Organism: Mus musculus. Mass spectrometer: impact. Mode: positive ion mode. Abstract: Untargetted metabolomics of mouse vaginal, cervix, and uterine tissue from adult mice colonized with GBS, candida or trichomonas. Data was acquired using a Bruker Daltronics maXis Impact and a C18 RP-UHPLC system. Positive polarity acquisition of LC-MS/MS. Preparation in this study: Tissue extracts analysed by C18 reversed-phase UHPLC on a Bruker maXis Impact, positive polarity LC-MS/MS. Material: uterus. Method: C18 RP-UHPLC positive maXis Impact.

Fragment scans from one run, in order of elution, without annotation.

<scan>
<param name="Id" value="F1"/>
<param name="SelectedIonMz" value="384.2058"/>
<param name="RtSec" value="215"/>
<moz>102.0924 133.0864 145.0498 202.1113 205.1336 218.1070 251.0807 331.2162 332.2192 384.2051</moz>
<y>0.184 0.227 0.158 0.348 0.193 0.151 0.149 0.337 0.146 1.000</y>
</scan>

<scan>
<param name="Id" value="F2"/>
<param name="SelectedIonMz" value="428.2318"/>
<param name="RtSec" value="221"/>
<moz>89.0594 123.1169 133.0879 144.0768 177.1136 202.1095 207.0564 251.0822 277.0965 425.2213 425.7278 426.2256 428.2328</moz>
<y>0.065 0.044 0.088 0.038 0.100 0.063 0.069 0.076 0.069 0.229 0.188 0.053 1.000</y>
</scan>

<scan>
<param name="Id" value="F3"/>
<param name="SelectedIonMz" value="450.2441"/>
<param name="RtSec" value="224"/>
<moz>89.0611 133.0870 155.0686 196.0907 202.1061 207.0540 251.0883 262.1245 269.1390 321.1257 359.2446 425.2257 425.7197 447.2376 447.7410 448.2396 450.2433</moz>
<y>0.043 0.105 0.056 0.050 0.031 0.043 0.036 0.054 0.036 0.034 0.030 0.051 0.033 0.252 0.137 0.045 1.000</y>
</scan>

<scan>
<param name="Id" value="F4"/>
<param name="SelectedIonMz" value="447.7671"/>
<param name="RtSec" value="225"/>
<moz>89.0600 133.0882 138.0196 177.1144 202.1079 277.0976 425.2134 425.7191</moz>
<y>1.000 0.995 0.386 0.428 0.623 0.581 0.428 0.381</y>
</scan>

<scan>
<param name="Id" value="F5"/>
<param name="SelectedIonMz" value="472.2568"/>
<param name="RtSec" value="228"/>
<moz>89.0585 102.0917 133.0868 166.0931 323.1070 403.2014 469.2474 469.7484 470.7524 472.2575</moz>
<y>0.078 0.070 0.056 0.046 0.038 0.044 0.108 0.108 0.042 1.000</y>
</scan>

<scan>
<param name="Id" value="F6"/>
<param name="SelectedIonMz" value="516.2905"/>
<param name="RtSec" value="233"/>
<moz>89.0607 133.0869 144.0780 155.0773 177.1178 333.0655 385.0535 513.2819 513.7808 514.2860 516.2905</moz>
<y>0.033 0.089 0.044 0.031 0.049 0.043 0.034 0.093 0.097 0.053 1.000</y>
</scan>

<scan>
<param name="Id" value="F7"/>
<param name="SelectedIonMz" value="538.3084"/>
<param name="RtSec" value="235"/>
<moz>89.0624 120.0842 133.0888 221.1422 385.0488 535.3013 535.8029 538.3082</moz>
<y>0.030 0.031 0.042 0.029 0.044 0.142 0.064 1.000</y>
</scan>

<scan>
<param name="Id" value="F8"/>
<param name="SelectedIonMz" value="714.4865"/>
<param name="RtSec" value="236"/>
<moz>70.0669 72.0824 84.0458 84.0821 86.0980 101.0723 102.0570 104.0544 110.0726 120.0826 129.1041 136.0772 149.0766 157.0997 186.1260 187.1467 197.1327 201.1249 203.0684 215.1410 240.1381 244.0957 260.1093 300.1231 304.1172 373.1967 401.1694 661.4177</moz>
<y>0.210 0.102 0.224 0.278 0.386 0.112 0.213 0.288 0.132 0.189 1.000 0.337 0.224 0.106 0.147 0.311 0.100 0.137 0.110 0.199 0.115 0.124 0.474 0.129 0.102 0.154 0.113 0.138</y>
</scan>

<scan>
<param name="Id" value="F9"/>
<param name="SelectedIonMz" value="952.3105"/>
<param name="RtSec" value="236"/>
<moz>86.0981 101.0719 104.0533 129.1040 149.0761 187.1464 197.1295 201.1239 215.1412 229.1226 240.1408 243.0832 243.1395 260.1087 261.1105 300.1250 344.1842 373.1970 383.1585 401.1749 520.2682 619.3258 661.4160 725.9379 726.4329 789.9847 790.4870 854.5164</moz>
<y>0.348 0.132 0.286 0.465 0.302 0.490 0.135 0.158 0.324 0.178 0.125 0.156 0.152 1.000 0.146 0.188 0.214 0.357 0.139 0.161 0.187 0.132 0.152 0.275 0.159 0.185 0.125 0.158</y>
</scan>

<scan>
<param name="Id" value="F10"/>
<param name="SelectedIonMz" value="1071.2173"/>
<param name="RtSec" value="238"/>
<moz>86.0970 102.0539 104.0524 129.1024 149.0750 187.1423 201.1250 215.1455 229.1187 243.0814 243.1409 244.0953 260.1072 261.1090 300.1202 344.1816 360.2250 373.1898 401.1656 520.2563 622.0322 674.8944 675.3957 731.4183 731.9286 903.0137 910.1765 1017.0818</moz>
<y>0.193 0.088 0.168 0.480 0.146 0.190 0.098 0.227 0.183 0.172 0.115 0.101 1.000 0.135 0.162 0.170 0.096 0.395 0.101 0.114 0.099 0.143 0.106 0.127 0.091 0.094 0.088 0.106</y>
</scan>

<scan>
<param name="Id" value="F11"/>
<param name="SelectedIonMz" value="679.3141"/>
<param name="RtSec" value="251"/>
<moz>86.0968 120.0782 129.0990 136.0746 155.0801 201.1162 329.2023 622.0335 677.3004 679.3127</moz>
<y>0.072 0.059 0.044 0.052 0.027 0.027 0.032 0.032 0.032 1.000</y>
</scan>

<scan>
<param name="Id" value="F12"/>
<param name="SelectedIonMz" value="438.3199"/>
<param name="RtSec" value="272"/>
<moz>184.1719 195.1401 202.1108 298.2019 299.2065 338.2347 339.2330 438.3209</moz>
<y>0.043 0.083 0.087 0.524 0.078 1.000 0.263 0.767</y>
</scan>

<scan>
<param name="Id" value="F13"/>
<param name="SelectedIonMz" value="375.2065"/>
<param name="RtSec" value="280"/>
<moz>134.0590 135.0661 162.0927 202.1082 331.2150 373.1898 375.2043</moz>
<y>0.028 0.060 0.021 0.027 0.031 0.124 1.000</y>
</scan>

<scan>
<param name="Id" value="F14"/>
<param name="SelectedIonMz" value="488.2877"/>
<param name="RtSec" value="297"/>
<moz>134.0583 486.2689 488.2897</moz>
<y>0.051 0.102 1.000</y>
</scan>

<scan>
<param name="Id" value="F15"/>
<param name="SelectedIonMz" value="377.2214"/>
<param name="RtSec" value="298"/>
<moz>303.1504 331.2145 375.2043 377.2188</moz>
<y>0.049 0.057 0.137 1.000</y>
</scan>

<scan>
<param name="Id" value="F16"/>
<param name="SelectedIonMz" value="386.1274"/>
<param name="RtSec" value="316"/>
<moz>92.0517 125.0584 156.0122 202.1080 215.0934 229.1091 230.1155 231.1247 232.1300 293.0742 386.1272</moz>
<y>0.047 0.053 0.099 0.041 0.100 1.000 0.521 0.516 0.091 0.060 0.578</y>
</scan>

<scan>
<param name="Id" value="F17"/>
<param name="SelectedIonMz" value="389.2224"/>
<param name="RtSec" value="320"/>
<moz>149.0266 229.1089 387.2039 389.2200</moz>
<y>0.036 0.068 0.044 1.000</y>
</scan>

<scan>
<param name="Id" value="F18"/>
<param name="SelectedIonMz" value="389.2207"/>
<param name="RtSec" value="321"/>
<moz>229.1063 231.1200 389.2211</moz>
<y>0.016 0.018 1.000</y>
</scan>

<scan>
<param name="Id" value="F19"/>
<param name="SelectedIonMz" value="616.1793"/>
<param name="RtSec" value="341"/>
<moz>119.0847 393.9677 415.9701 437.1969 438.1981 455.9883 477.9868 498.1484 539.9642 540.0071 543.1430 555.1664 556.1687 557.1636 558.0208 558.1653 559.1705 601.1496 614.1799 616.1778</moz>
<y>0.008 0.021 0.010 0.014 0.008 0.009 0.021 0.014 0.008 0.059 0.009 0.021 0.006 0.268 0.032 0.110 0.014 0.007 0.075 1.000</y>
</scan>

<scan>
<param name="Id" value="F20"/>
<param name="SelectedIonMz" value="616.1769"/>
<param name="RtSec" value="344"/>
<moz>393.9720 475.9896 477.9897 498.1510 499.1540 540.0042 543.1453 544.1504 555.1690 556.1711 557.1638 558.0125 558.1665 559.1713 614.1829 616.1771</moz>
<y>0.007 0.006 0.010 0.011 0.005 0.024 0.008 0.005 0.023 0.006 0.284 0.007 0.118 0.019 0.087 1.000</y>
</scan>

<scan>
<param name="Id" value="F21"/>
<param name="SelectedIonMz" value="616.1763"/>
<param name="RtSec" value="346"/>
<moz>393.9734 413.9737 455.9897 475.9948 477.9897 498.1517 499.1504 540.0049 543.1461 555.1629 556.1693 557.1627 558.0133 558.1656 559.1674 614.1800 616.1770</moz>
<y>0.008 0.005 0.007 0.007 0.010 0.012 0.006 0.022 0.007 0.015 0.008 0.325 0.014 0.147 0.028 0.086 1.000</y>
</scan>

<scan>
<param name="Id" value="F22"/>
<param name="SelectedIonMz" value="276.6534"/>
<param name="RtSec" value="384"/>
<moz>95.0852 104.1077 112.9915 125.0005 131.0010 139.0310 149.0139 154.9421 162.9473 180.9575 184.0753 198.9688 214.9435 216.9808 217.9909 228.9783</moz>
<y>0.099 0.416 0.151 0.099 0.209 0.125 0.210 0.197 0.122 0.208 1.000 0.238 0.149 0.331 0.149 0.143</y>
</scan>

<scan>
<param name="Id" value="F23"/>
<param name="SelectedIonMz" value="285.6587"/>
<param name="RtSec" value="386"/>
<moz>86.0970 104.1064 112.9917 125.0007 131.0021 136.9333 139.0295 148.0364 149.0132 154.9448 162.9472 172.9535 180.9581 184.0745 190.9629 192.9568 198.9677 210.9673 216.9804 228.9791 240.1050 246.9907</moz>
<y>0.118 0.604 0.294 0.237 0.287 0.350 0.097 0.076 0.162 0.270 0.193 0.248 0.241 1.000 0.136 0.118 0.214 0.166 0.357 0.289 0.086 0.072</y>
</scan>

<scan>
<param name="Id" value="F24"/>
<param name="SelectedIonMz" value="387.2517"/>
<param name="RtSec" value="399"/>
<moz>88.0750 103.9858 114.0908 132.1023 133.1035 150.1147 283.2638 284.2661 387.2528</moz>
<y>0.040 0.039 0.066 0.865 0.046 0.129 1.000 0.207 0.082</y>
</scan>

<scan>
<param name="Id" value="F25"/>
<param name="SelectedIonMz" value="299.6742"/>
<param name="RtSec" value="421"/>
<moz>86.0964 104.1063 112.9920 118.9204 125.0014 131.0037 136.9324 149.0141 150.0377 154.9434 162.9470 163.0138 166.0653 167.0264 172.9536 180.9590 184.0743 190.9633 198.9696 210.9708 216.9793 217.9902 228.9812 244.0299 246.9923 254.9915 258.0438 296.0693</moz>
<y>0.116 0.364 0.231 0.079 0.137 0.167 0.175 0.127 0.053 0.147 0.112 0.056 0.050 0.070 0.262 0.130 1.000 0.203 0.374 0.073 0.225 0.078 0.224 0.069 0.102 0.066 0.063 0.078</y>
</scan>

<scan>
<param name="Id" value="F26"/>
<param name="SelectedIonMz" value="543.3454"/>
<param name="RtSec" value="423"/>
<moz>86.0975 104.1079 105.1107 146.9823 164.9924 184.0749 240.1004 341.3063 342.3047 443.2568 477.2364 487.1579 487.2793 488.2833 489.2845 495.2535 506.2984 506.3586</moz>
<y>0.061 0.376 0.020 0.149 0.017 0.046 0.013 0.171 0.024 0.027 0.013 0.010 1.000 0.169 0.014 0.013 0.010 0.024</y>
</scan>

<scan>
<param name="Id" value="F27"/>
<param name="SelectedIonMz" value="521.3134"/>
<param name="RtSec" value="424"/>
<moz>86.0967 104.1075 125.0002 184.0739 185.0776 258.1113 341.3052 506.3600 521.3112</moz>
<y>0.037 0.266 0.054 1.000 0.035 0.033 0.058 0.047 0.016</y>
</scan>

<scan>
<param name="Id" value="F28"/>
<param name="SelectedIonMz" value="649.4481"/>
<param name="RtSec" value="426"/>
<moz>104.1067 125.0011 184.0740 185.0776 465.2428 466.2399 646.4026 647.4122 649.4487</moz>
<y>0.044 0.054 1.000 0.067 0.027 0.027 0.078 0.040 0.620</y>
</scan>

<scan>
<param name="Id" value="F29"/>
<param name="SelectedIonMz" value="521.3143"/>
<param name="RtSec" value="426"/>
<moz>86.0969 104.1074 125.0004 184.0742 185.0778 258.1108 341.3065 506.3612 521.3152</moz>
<y>0.035 0.236 0.061 1.000 0.032 0.032 0.049 0.041 0.019</y>
</scan>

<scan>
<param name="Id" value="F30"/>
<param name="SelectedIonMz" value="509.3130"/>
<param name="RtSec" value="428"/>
<moz>104.1067 133.0862 134.0612 167.9784 184.0725 367.3196 393.2374 449.2423 507.2990 507.3317 509.3133</moz>
<y>0.026 0.045 0.037 0.028 0.033 0.039 0.036 0.103 0.143 0.153 1.000</y>
</scan>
